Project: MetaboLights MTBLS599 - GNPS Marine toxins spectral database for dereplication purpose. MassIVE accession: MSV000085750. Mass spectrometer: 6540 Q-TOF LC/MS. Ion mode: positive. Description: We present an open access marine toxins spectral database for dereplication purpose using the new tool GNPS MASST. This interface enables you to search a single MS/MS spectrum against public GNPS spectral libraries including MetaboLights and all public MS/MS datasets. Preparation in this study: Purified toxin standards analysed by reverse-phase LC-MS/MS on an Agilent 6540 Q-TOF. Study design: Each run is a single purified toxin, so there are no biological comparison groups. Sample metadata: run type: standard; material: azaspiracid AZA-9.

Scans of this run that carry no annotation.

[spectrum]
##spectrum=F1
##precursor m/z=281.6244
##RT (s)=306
Peak m/z,RA
62.9284,100
64.9263,42
67.0541,36
69.0696,34
70.0645,40
71.0484,23
71.0848,22
72.0809,13
73.0284,28
77.0380,45
79.0534,22
80.0501,12
81.0688,35
87.0441,15
88.0744,14
89.0591,82
91.0539,36
93.0698,18
95.0836,23
97.0648,14
133.0844,15
269.1356,24

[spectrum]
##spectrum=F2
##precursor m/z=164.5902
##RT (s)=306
Peak m/z,RA
62.9286,100
64.9266,43
65.0381,12
67.0539,44
69.0695,31
70.0645,49
71.0481,25
71.0848,31
73.0284,27
77.0379,57
79.0529,23
81.0694,32
83.0848,15
87.0434,31
88.0747,13
89.0592,91
91.0534,38
93.0689,24
95.0851,26
105.0696,17
107.0840,14
133.0863,18

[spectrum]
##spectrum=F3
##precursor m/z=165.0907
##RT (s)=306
Peak m/z,RA
62.9286,92
64.9265,34
67.0538,35
69.0691,32
70.0650,48
71.0482,15
71.0845,21
73.0275,37
77.0381,42
79.0535,21
81.0694,27
87.0433,27
88.0754,14
89.0592,100
91.0534,38
93.0693,21
95.0842,23
105.0692,20
107.0847,17
113.0592,21
123.0795,15
133.0856,19

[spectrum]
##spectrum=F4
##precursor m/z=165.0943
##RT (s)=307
Peak m/z,RA
62.9285,100
64.9267,53
65.0377,15
67.0538,34
69.0688,35
70.0647,46
71.0481,21
71.0849,30
73.0280,26
77.0381,63
79.0536,30
81.0693,43
87.0433,24
88.0750,19
89.0588,82
91.0534,44
93.0687,21
95.0854,27
105.0688,19
109.1006,15
113.0590,23
133.0853,24

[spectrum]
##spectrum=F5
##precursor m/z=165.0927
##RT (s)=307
Peak m/z,RA
62.9286,100
64.9266,42
67.0534,55
69.0695,37
70.0643,41
71.0489,22
71.0853,41
73.0279,32
77.0379,59
79.0536,28
81.0697,38
85.1005,22
87.0434,40
88.0751,20
89.0591,96
91.0536,50
93.0684,22
95.0848,29
105.0688,18
109.1000,19
113.0589,23
133.0859,17

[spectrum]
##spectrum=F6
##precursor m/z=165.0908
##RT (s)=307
Peak m/z,RA
62.9284,100
64.9264,41
65.0380,20
67.0538,40
69.0693,32
70.0651,54
71.0488,24
71.0851,31
73.0276,20
77.0381,53
79.0536,30
81.0688,27
83.0845,17
85.1000,16
87.0435,28
88.0750,17
89.0590,86
91.0538,40
93.0683,17
95.0846,29
113.0580,17
133.0862,25

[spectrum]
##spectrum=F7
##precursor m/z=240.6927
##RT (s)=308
Peak m/z,RA
62.9285,100
64.9267,44
67.0537,34
69.0696,21
70.0648,42
71.0485,23
71.0852,31
73.0279,25
77.0381,53
79.0544,29
81.0695,34
83.0848,19
85.1002,16
87.0435,27
88.0743,21
89.0590,97
91.0537,48
93.0691,19
95.0846,31
105.0694,20
113.0585,20
133.0852,26

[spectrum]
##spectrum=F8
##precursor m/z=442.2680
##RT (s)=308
Peak m/z,RA
62.9286,100
64.9267,38
65.0378,18
67.0533,32
69.0696,35
70.0643,47
71.0850,27
73.0286,23
77.0381,53
79.0536,24
80.0511,18
81.0691,32
85.0999,16
87.0436,21
88.0747,17
89.0590,85
91.0531,36
93.0692,21
95.0846,19
105.0687,18
113.0593,17
269.1353,38

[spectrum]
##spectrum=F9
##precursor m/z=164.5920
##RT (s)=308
Peak m/z,RA
62.9283,100
64.9269,45
67.0537,40
69.0696,28
70.0650,42
71.0486,19
71.0846,24
77.0380,51
79.0535,27
81.0689,31
83.0854,18
87.0431,29
88.0748,19
89.0592,99
91.0534,50
93.0695,17
95.0857,20
105.0694,27
107.0841,18
109.1005,17
113.0595,20
133.0852,26

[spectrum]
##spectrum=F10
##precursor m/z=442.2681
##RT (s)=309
Peak m/z,RA
62.9286,100
64.9266,39
67.0535,34
69.0691,30
70.0648,50
71.0480,23
71.0853,28
73.0283,31
77.0375,57
79.0532,31
81.0693,39
87.0434,31
89.0590,88
91.0537,41
93.0690,16
95.0844,31
105.0694,22
107.0846,21
113.0579,18
119.0841,16
133.0855,20
269.1351,18

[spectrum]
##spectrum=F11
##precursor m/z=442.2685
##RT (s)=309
Peak m/z,RA
62.9284,100
64.9264,35
67.0536,42
69.0692,31
70.0648,54
71.0484,22
71.0853,26
73.0280,23
77.0379,52
79.0533,31
80.0525,16
81.0694,38
83.0848,16
87.0432,33
88.0750,20
89.0589,90
91.0537,44
94.0653,14
95.0848,22
109.1003,14
113.0590,14
133.0871,22

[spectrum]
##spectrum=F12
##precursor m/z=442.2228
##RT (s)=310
Peak m/z,RA
62.9223,100
64.9204,39
67.0471,32
69.0621,25
70.0574,41
71.0412,16
71.0780,28
73.0206,26
77.0301,45
79.0456,21
80.0427,14
81.0613,26
87.0343,20
88.0660,19
89.0504,77
91.0447,31
93.0596,16
95.0753,15
105.0587,17
119.0726,12
123.0677,18
133.0729,23

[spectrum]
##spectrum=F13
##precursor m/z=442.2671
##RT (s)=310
Peak m/z,RA
62.9285,100
64.9263,39
67.0536,53
69.0689,33
70.0646,45
71.0489,17
71.0847,28
73.0276,18
77.0383,45
79.0536,22
81.0694,28
83.0853,16
87.0431,25
88.0763,16
89.0592,91
91.0539,41
93.0691,17
95.0848,27
107.0839,18
109.0996,18
119.0841,15
133.0866,19

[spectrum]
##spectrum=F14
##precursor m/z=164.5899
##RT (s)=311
Peak m/z,RA
62.9284,100
64.9266,48
65.0374,17
67.0537,39
69.0699,25
70.0657,35
71.0486,15
71.0851,20
73.0279,20
73.0638,13
77.0379,41
79.0538,26
81.0690,28
83.0850,13
87.0431,32
88.0746,16
89.0590,87
91.0532,31
93.0684,16
95.0848,24
123.0793,11
133.0858,19

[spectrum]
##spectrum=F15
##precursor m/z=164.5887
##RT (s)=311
Peak m/z,RA
62.9284,85
64.9267,37
65.0374,16
67.0534,52
69.0693,29
70.0647,26
71.0480,21
71.0854,24
73.0277,22
77.0379,44
79.0541,26
81.0693,30
87.0434,29
88.0760,12
89.0592,100
90.9755,11
91.0538,33
93.0679,14
95.0853,25
105.0687,14
119.0842,11
133.0866,16

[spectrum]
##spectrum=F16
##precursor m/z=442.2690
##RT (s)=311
Peak m/z,RA
62.9285,100
64.9265,40
65.0382,19
67.0537,43
69.0691,37
70.0651,48
71.0486,19
71.0848,27
73.0281,23
77.0379,30
79.0534,31
81.0695,33
87.0433,23
88.0744,18
89.0595,96
91.0533,31
93.0687,18
95.0844,18
97.0640,14
105.0694,18
109.1003,14
133.0855,25

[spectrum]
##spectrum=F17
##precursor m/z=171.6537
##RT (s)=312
Peak m/z,RA
60.0453,11
62.9286,100
64.9268,40
67.0540,33
69.0695,22
70.0642,42
71.0490,15
71.0850,23
73.0283,21
77.0384,36
79.0535,22
81.0695,27
83.0846,14
87.0436,27
88.0752,12
89.0592,92
91.0532,40
93.0690,19
95.0844,21
105.0679,15
107.0841,16
133.0859,16

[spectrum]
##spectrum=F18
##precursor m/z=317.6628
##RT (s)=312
Peak m/z,RA
62.9285,93
64.9266,31
67.0535,35
69.0693,34
70.0646,45
71.0480,26
71.0851,28
77.0380,32
79.0537,26
81.0699,30
83.0488,14
83.0849,22
87.0434,24
88.0750,14
89.0590,100
91.0538,41
93.0696,21
95.0847,30
105.0685,16
119.0836,16
123.0796,16
133.0845,22

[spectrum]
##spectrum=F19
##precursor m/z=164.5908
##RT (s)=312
Peak m/z,RA
60.0445,13
62.9284,84
64.9268,25
65.0382,13
67.0540,33
69.0695,29
70.0645,32
71.0485,23
71.0849,24
73.0275,19
77.0383,33
79.0536,21
81.0694,31
83.0841,14
87.0437,27
88.0751,22
89.0594,100
91.0538,27
93.0690,16
95.0849,19
105.0689,13
133.0853,23

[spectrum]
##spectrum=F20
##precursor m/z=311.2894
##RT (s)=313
Peak m/z,RA
60.0444,18
62.9285,100
64.9265,46
65.0379,23
67.0534,47
69.0692,29
70.0646,37
71.0485,21
71.0848,31
73.0276,18
77.0381,41
79.0539,25
80.0515,20
81.0693,31
83.0858,16
87.0436,28
89.0591,90
91.0536,38
93.0693,18
95.0840,20
109.0995,18
133.0853,26

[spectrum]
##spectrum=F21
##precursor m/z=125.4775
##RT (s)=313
Peak m/z,RA
60.0439,25
62.9284,91
64.9263,43
65.0379,15
67.0537,43
69.0696,36
70.0650,44
71.0486,15
71.0850,38
73.0278,19
77.0380,44
79.0539,34
81.0694,34
83.0846,26
87.0434,29
88.0744,22
89.0591,100
91.0539,38
95.0847,20
105.0689,14
107.0855,16
109.0993,16

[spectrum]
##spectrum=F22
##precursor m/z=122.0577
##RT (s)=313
Peak m/z,RA
60.0440,30
62.9286,100
64.9266,39
65.0384,15
67.0537,47
69.0694,33
70.0651,40
71.0485,17
71.0849,26
73.0278,20
77.0374,38
79.0534,23
80.0515,14
81.0693,29
83.0850,13
87.0434,26
88.0747,18
89.0590,93
91.0531,31
93.0699,12
95.0846,22
109.1001,13

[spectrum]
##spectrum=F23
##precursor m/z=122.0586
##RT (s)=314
Peak m/z,RA
60.0441,18
62.9287,85
64.9265,36
65.0378,16
67.0537,34
69.0693,32
70.0644,29
71.0486,15
71.0853,32
73.0288,14
77.0377,33
79.0536,21
81.0693,31
83.0857,14
87.0431,21
89.0590,100
91.0535,25
93.0684,19
95.0847,27
105.0685,15
109.0998,12
115.0529,14

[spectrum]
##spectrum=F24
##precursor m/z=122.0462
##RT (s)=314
Peak m/z,RA
60.0383,23
62.9223,100
64.9202,46
67.0474,39
69.0625,30
70.0582,38
71.0418,23
71.0777,30
73.0202,26
77.0304,41
79.0457,30
80.0452,11
81.0608,31
83.0762,16
87.0345,22
88.0671,14
89.0501,93
90.9669,11
91.0447,31
93.0601,19
95.0748,24
105.0582,12

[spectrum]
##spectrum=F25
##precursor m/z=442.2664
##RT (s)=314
Peak m/z,RA
60.0436,35
62.9286,90
64.9265,44
65.0386,17
67.0536,39
69.0697,31
70.0649,34
71.0486,25
71.0847,30
73.0274,26
77.0381,37
79.0539,23
81.0686,34
87.0433,19
88.0745,16
89.0594,100
91.0535,40
93.0692,15
95.0844,15
105.0689,18
109.1000,15
133.0857,21

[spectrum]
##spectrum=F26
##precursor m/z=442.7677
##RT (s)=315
Peak m/z,RA
60.0442,40
62.9284,100
64.9267,46
65.0383,21
67.0535,43
69.0694,31
70.0650,40
71.0484,18
71.0853,40
73.0281,19
73.0638,19
77.0377,51
79.0536,27
81.0693,32
87.0433,30
89.0591,94
91.0531,28
93.0690,20
95.0849,27
107.0845,17
109.0999,17
133.0846,23

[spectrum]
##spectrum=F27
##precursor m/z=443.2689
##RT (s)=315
Peak m/z,RA
60.0438,43
62.9284,100
64.9267,37
65.0380,19
67.0538,35
69.0695,31
70.0650,42
71.0486,18
71.0849,33
73.0278,22
77.0381,47
79.0540,23
81.0687,28
87.0435,27
88.0745,21
89.0590,88
91.0534,31
93.0692,16
95.0844,18
105.0682,15
107.0844,16
133.0851,20

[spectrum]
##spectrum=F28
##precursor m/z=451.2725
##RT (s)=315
Peak m/z,RA
60.0441,47
62.9286,98
64.9267,40
67.0537,40
69.0687,40
70.0647,42
71.0489,21
71.0855,36
73.0279,32
73.0639,18
77.0380,39
79.0541,22
81.0694,39
83.0853,19
85.1004,18
87.0436,34
88.0753,20
89.0592,100
91.0529,34
93.0690,22
95.0851,26
133.0868,26

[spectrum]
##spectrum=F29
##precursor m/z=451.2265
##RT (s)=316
Peak m/z,RA
60.0381,47
62.9223,99
64.9198,48
65.0312,16
67.0471,30
69.0620,28
70.0579,38
71.0781,32
73.0208,33
77.0305,40
79.0456,32
81.0609,37
83.0767,14
87.0352,24
88.0668,16
89.0502,100
91.0445,40
93.0595,17
95.0749,21
105.0586,14
107.0731,14
133.0723,20

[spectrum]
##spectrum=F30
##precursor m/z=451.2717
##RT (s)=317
Peak m/z,RA
60.0440,41
62.9283,90
64.9269,28
65.0372,16
67.0532,25
69.0695,25
70.0650,31
71.0482,17
71.0850,32
73.0275,19
77.0379,29
79.0537,19
81.0691,26
87.0435,28
88.0754,17
89.0588,100
91.0539,32
93.0696,18
95.0846,23
107.0843,17
109.1000,16
133.0857,25

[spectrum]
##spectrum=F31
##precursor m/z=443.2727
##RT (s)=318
Peak m/z,RA
60.0441,24
62.9286,100
64.9260,44
65.0378,24
67.0536,39
69.0690,34
70.0647,39
71.0480,27
71.0844,32
73.0275,22
73.0641,15
77.0380,42
79.0531,25
80.0521,15
81.0694,31
83.0849,15
87.0439,30
88.0758,15
89.0594,98
91.0536,41
95.0841,24
133.0849,22

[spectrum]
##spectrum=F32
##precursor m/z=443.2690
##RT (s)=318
Peak m/z,RA
60.0438,22
62.9286,80
64.9264,32
65.0377,27
67.0532,41
69.0694,34
70.0647,40
71.0489,16
71.0851,39
73.0276,18
73.0639,13
77.0380,48
79.0537,27
81.0690,35
83.0845,14
87.0434,22
89.0595,100
90.9750,13
91.0533,28
93.0695,17
95.0848,17
133.0848,25

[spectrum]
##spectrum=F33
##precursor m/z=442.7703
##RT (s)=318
Peak m/z,RA
60.0440,22
62.9283,78
64.9265,39
65.0378,29
67.0534,33
69.0690,19
70.0645,39
71.0488,17
71.0847,23
73.0276,20
77.0377,35
79.0534,20
80.0508,12
81.0691,25
87.0440,23
88.0748,12
89.0592,100
91.0538,25
93.0698,19
95.0852,17
105.0694,17
133.0854,24

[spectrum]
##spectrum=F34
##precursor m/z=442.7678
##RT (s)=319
Peak m/z,RA
60.0438,23
62.9285,82
64.9264,34
65.0386,22
67.0536,34
69.0693,20
70.0647,28
71.0491,19
71.0852,21
73.0275,21
77.0382,33
79.0539,26
81.0694,21
87.0433,24
89.0591,100
91.0539,37
93.0688,15
95.0839,20
105.0697,17
109.1003,15
119.0839,14
133.0857,22

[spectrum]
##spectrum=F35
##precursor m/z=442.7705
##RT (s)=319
Peak m/z,RA
60.0442,15
62.9283,100
64.9268,33
65.0380,30
67.0537,38
69.0693,29
70.0649,36
71.0484,24
71.0851,30
73.0279,21
77.0377,37
79.0534,28
81.0689,35
83.0847,14
87.0435,27
88.0750,22
89.0590,87
91.0536,44
95.0854,27
105.0691,19
107.0844,16
133.0854,32

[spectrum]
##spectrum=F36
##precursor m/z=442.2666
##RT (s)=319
Peak m/z,RA
62.9285,99
64.9266,46
65.0384,44
67.0535,42
69.0695,30
70.0648,53
71.0493,22
71.0851,37
73.0274,30
73.0643,16
77.0377,53
79.0529,16
81.0692,31
83.0848,17
87.0433,32
88.0745,17
89.0590,100
91.0538,48
93.0691,25
95.0846,17
109.1004,20
133.0848,23

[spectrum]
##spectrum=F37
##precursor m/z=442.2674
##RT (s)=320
Peak m/z,RA
62.9286,85
64.9265,48
65.0379,42
67.0539,45
69.0689,33
70.0646,34
71.0844,31
73.0279,25
77.0382,43
79.0538,27
81.0689,33
83.0844,18
87.0432,31
88.0745,18
89.0591,100
91.0536,41
93.0330,16
93.0688,18
95.0848,29
107.0842,17
109.0989,18
133.0847,23

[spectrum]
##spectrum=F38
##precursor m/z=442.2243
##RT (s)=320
Peak m/z,RA
62.9224,100
64.9199,45
65.0316,34
67.0471,36
69.0627,31
70.0582,36
71.0413,18
71.0779,27
73.0209,29
77.0302,35
79.0459,31
80.0453,14
81.0607,34
87.0346,27
88.0657,18
89.0502,90
91.0443,39
93.0586,21
95.0751,27
105.0590,23
123.0666,13
133.0716,21

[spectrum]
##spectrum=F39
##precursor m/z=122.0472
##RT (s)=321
Peak m/z,RA
60.0387,12
62.9229,98
64.9206,38
65.0319,39
67.0472,39
69.0626,32
70.0583,37
71.0420,25
71.0786,26
73.0215,25
77.0308,43
79.0465,24
81.0616,27
83.0767,20
87.0355,23
88.0667,17
89.0509,100
91.0453,34
93.0603,19
95.0759,21
105.0592,14
119.0748,12

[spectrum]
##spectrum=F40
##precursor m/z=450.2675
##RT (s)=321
Peak m/z,RA
60.0451,16
62.9285,100
64.9266,39
65.0382,33
67.0540,34
69.0694,38
70.0644,38
71.0482,23
71.0846,35
73.0279,21
77.0376,41
79.0539,30
80.0518,15
81.0694,29
83.0850,17
87.0433,31
88.0748,17
89.0590,77
91.0531,32
95.0852,25
115.0522,15
133.0844,21

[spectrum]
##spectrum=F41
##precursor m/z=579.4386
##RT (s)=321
Peak m/z,RA
62.9226,100
64.9206,39
65.0321,32
67.0475,33
69.0628,29
70.0582,35
71.0415,16
71.0788,31
73.0206,20
77.0306,44
79.0461,29
81.0612,33
87.0353,23
89.0507,97
90.9671,14
91.0447,34
93.0589,17
95.0759,22
105.0586,15
107.0744,15
109.0898,17
133.0744,18

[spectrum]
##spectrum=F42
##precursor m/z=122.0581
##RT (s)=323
Peak m/z,RA
62.9284,100
64.9266,35
65.0376,32
67.0540,39
69.0696,27
70.0649,36
71.0490,20
71.0855,21
73.0281,21
77.0384,40
79.0535,28
81.0691,33
83.0851,17
87.0432,27
88.0743,16
89.0589,78
91.0535,38
93.0674,17
95.0847,24
105.0689,17
107.0845,18
109.1000,20

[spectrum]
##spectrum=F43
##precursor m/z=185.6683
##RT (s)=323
Peak m/z,RA
62.9284,93
64.9263,39
65.0379,29
67.0539,75
69.0697,40
70.0648,50
71.0486,24
71.0846,32
73.0276,27
77.0380,42
79.0539,38
81.0696,45
87.0438,30
88.0747,20
89.0591,100
91.0536,49
93.0686,22
95.0852,31
105.0686,21
109.0992,22
123.0800,15
133.0854,23

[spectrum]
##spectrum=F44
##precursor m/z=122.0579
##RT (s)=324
Peak m/z,RA
60.0441,15
62.9284,100
64.9270,43
65.0375,33
67.0539,64
69.0691,48
70.0645,39
71.0487,18
71.0853,27
73.0281,23
77.0378,45
79.0535,36
81.0689,50
83.0846,32
87.0431,27
88.0746,18
89.0589,90
91.0536,35
93.0686,24
95.0848,40
109.1003,14
119.0838,14

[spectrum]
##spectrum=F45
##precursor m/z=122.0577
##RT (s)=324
Peak m/z,RA
60.0443,21
62.9284,100
64.9268,39
65.0383,26
67.0535,74
69.0685,47
70.0644,43
71.0491,25
71.0849,22
73.0282,34
77.0381,64
79.0538,50
81.0693,57
83.0840,18
87.0432,27
88.0749,24
89.0591,83
91.0538,44
93.0697,19
95.0841,38
105.0693,17
107.0840,20

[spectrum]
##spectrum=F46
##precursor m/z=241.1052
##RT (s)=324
Peak m/z,RA
62.9284,100
64.9265,42
65.0383,22
67.0536,71
69.0694,43
70.0649,32
71.0486,21
71.0852,28
73.0278,22
77.0376,41
79.0533,31
81.0691,49
83.0847,19
87.0438,24
88.0742,16
89.0591,79
91.0532,35
93.0693,20
95.0842,37
105.0685,18
109.1004,21
133.0856,17

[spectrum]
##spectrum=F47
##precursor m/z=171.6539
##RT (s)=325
Peak m/z,RA
62.9284,100
64.9265,43
65.0381,21
67.0535,69
69.0693,44
70.0648,46
71.0487,25
71.0856,17
73.0278,25
77.0377,45
79.0534,33
81.0692,53
83.0845,22
87.0433,33
88.0745,16
89.0592,99
91.0536,49
93.0680,22
95.0848,28
105.0695,25
109.1000,25
133.0855,23

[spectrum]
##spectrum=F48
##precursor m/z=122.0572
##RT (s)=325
Peak m/z,RA
62.9286,93
64.9264,44
65.0376,25
67.0538,46
69.0695,40
70.0653,32
71.0487,24
71.0851,21
73.0282,19
77.0378,47
79.0539,34
80.0522,15
81.0693,42
85.1001,16
87.0435,25
88.0748,15
89.0591,100
91.0537,38
93.0692,17
95.0848,32
105.0689,16
109.0998,19

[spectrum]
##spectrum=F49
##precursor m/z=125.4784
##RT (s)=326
Peak m/z,RA
62.9284,100
64.9266,43
65.0378,26
67.0536,56
69.0695,41
70.0651,41
71.0485,20
71.0849,23
73.0277,30
77.0380,47
79.0535,29
81.0691,35
83.0844,20
87.0439,22
88.0744,18
89.0587,90
91.0535,31
93.0682,21
95.0846,31
105.0691,17
107.0838,16
109.1007,15

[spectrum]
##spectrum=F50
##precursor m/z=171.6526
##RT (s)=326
Peak m/z,RA
62.9285,100
64.9268,42
67.0534,59
69.0690,31
70.0651,36
71.0487,25
71.0846,29
73.0280,27
73.0640,15
77.0382,40
79.0533,29
81.0689,41
83.0845,18
87.0431,24
88.0757,18
89.0592,89
91.0537,33
93.0695,22
95.0851,27
105.0688,15
109.1005,16
133.0860,24

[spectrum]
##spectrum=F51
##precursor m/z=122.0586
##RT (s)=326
Peak m/z,RA
60.0440,19
62.9285,95
64.9267,40
65.0380,21
67.0537,52
69.0698,38
70.0648,33
71.0486,20
71.0848,28
73.0277,31
77.0380,51
79.0538,29
81.0687,35
87.0432,22
88.0757,19
89.0589,100
91.0536,38
93.0685,22
95.0853,26
105.0698,16
109.0999,21
119.0837,16

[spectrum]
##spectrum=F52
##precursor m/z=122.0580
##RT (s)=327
Peak m/z,RA
60.0440,13
60.0804,14
62.9283,100
64.9267,48
65.0380,25
67.0535,60
69.0696,37
70.0649,35
71.0485,32
71.0853,26
73.0278,33
77.0375,50
79.0538,32
81.0684,40
87.0432,28
89.0591,95
91.0537,37
93.0690,29
95.0850,28
105.0683,17
109.1005,18
119.0843,16

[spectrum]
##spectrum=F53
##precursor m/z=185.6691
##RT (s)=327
Peak m/z,RA
62.9283,92
64.9265,48
65.0376,18
67.0538,48
69.0691,37
70.0647,39
71.0486,34
71.0852,26
73.0277,25
77.0380,44
79.0538,40
81.0690,30
83.0845,24
87.0430,19
88.0753,25
89.0591,100
91.0533,36
93.0690,27
95.0851,26
105.0684,16
109.0996,21
133.0850,25

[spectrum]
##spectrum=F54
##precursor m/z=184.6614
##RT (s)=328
Peak m/z,RA
62.9289,100
64.9265,37
65.0383,23
67.0540,33
69.0692,37
70.0646,34
71.0491,25
71.0850,34
73.0277,27
77.0378,42
79.0536,34
81.0693,29
83.0850,25
87.0435,32
88.0747,20
89.0590,90
90.9762,18
91.0537,45
93.0688,19
95.0849,37
109.1005,18
133.0856,22

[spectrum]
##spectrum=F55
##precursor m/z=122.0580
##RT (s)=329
Peak m/z,RA
60.0439,15
62.9284,100
64.9266,52
67.0536,47
69.0700,27
70.0646,45
71.0491,26
71.0848,30
73.0278,21
77.0380,49
79.0538,33
81.0688,40
83.0848,14
87.0434,20
88.0757,16
89.0591,91
91.0532,44
93.0688,16
95.0845,27
105.0684,17
107.0846,17
109.1005,18

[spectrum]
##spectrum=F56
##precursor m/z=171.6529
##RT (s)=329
Peak m/z,RA
62.9286,100
64.9264,49
65.0389,15
67.0536,53
69.0697,28
70.0648,31
71.0487,33
71.0849,27
73.0280,26
77.0381,38
79.0537,30
81.0690,34
83.0840,23
87.0438,25
88.0743,15
89.0591,83
91.0534,35
93.0691,25
95.0853,28
105.0687,16
109.0991,14
133.0862,23

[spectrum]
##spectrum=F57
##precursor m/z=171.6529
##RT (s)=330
Peak m/z,RA
62.9285,100
64.9265,36
65.0377,17
67.0538,36
69.0693,29
70.0645,31
71.0490,14
71.0850,29
73.0280,23
77.0382,36
79.0537,26
81.0694,41
87.0436,31
88.0748,15
89.0591,94
91.0536,30
93.0688,19
95.0845,26
105.0690,15
109.0998,15
123.0797,15
133.0842,18

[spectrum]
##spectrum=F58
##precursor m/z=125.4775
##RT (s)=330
Peak m/z,RA
62.9285,100
64.9269,36
65.0377,20
67.0538,41
69.0691,39
70.0650,47
71.0488,23
71.0853,24
73.0278,20
77.0374,37
79.0540,37
81.0692,37
83.0846,24
87.0435,36
88.0753,18
89.0592,77
91.0533,25
93.0688,19
95.0850,28
105.0687,21
109.1011,16
119.0845,18

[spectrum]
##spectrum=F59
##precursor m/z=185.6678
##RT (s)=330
Peak m/z,RA
62.9285,100
64.9267,36
65.0384,13
67.0534,39
69.0687,34
70.0647,29
71.0488,22
71.0854,19
73.0281,20
77.0371,33
79.0536,28
81.0695,28
83.0850,17
87.0437,19
89.0587,76
91.0531,31
93.0685,21
95.0849,34
105.0686,16
109.0999,15
123.0789,13
133.0847,19

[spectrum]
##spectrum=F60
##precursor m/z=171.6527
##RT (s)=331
Peak m/z,RA
60.0440,15
62.9284,100
64.9266,38
65.0380,17
67.0534,38
69.0697,29
70.0648,36
71.0485,19
71.0851,27
73.0284,24
77.0378,35
79.0536,19
81.0692,36
83.0843,15
87.0434,25
89.0588,72
91.0531,32
93.0694,16
95.0842,28
105.0698,15
109.1001,19
133.0860,18
